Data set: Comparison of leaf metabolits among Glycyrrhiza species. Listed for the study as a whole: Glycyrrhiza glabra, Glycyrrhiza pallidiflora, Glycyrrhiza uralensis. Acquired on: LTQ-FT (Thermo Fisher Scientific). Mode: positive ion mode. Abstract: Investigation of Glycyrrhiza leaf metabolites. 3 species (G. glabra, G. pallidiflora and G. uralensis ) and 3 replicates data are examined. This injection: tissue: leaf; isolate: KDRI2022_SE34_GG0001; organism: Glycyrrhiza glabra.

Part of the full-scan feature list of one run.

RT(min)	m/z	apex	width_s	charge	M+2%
20.67	323.110	2.6e4	9	-	-
20.74	205.094	7.0e4	6	-	-
20.76	505.218	5.5e4	7	-	-
20.76	205.099	5.2e4	6	-	-
20.76	308.002	3.1e4	7	-	-
20.76	577.144	2.7e4	8	-	-
20.79	406.164	4.4e4	10	-	-
20.81	601.261	3.1e4	8	-	-
20.83	206.101	1.1e5	14	-	-
20.83	205.098	1.1e5	14	1	-
20.83	817.368	6.3e4	9	2	-
20.83	632.250	5.1e4	11	2	-
20.83	206.098	4.5e4	14	-	-
20.83	246.122	3.2e4	9	-	-
20.83	530.206	3.1e4	8	2	-
20.83	441.223	2.8e4	9	-	-
20.85	246.120	4.1e4	12	-	-
20.85	410.186	4.0e4	12	-	-
20.85	204.590	2.8e4	11	2	-
20.91	829.268	3.1e4	11	-	-
20.94	1087.299	1.1e5	11	1	17
20.94	246.124	8.5e4	8	-	-
20.94	573.244	4.7e4	10	1	-
20.94	811.257	4.4e4	17	-	-
21.00	591.182	3.1e4	7	-	-
21.02	561.172	6.6e4	21	-	-
21.02	309.998	4.1e4	65	-	-
21.10	649.297	7.7e4	15	1	-
21.10	449.083	3.0e4	7	2	-
21.12	592.119	5.6e4	20	2	-
21.12	897.163	5.4e4	21	1	-
21.12	652.119	4.2e4	26	1	-
21.12	380.032	4.2e4	33	-	-
21.14	467.189	1.2e5	8	1	-
21.19	617.110	3.6e4	21	1	-
21.22	380.032	5.5e4	9	1	-
21.22	811.419	4.6e4	131	-	-
21.22	627.122	2.9e4	12	2	-
21.22	467.174	2.8e4	10	1	-
21.22	462.219	2.7e4	10	1	-
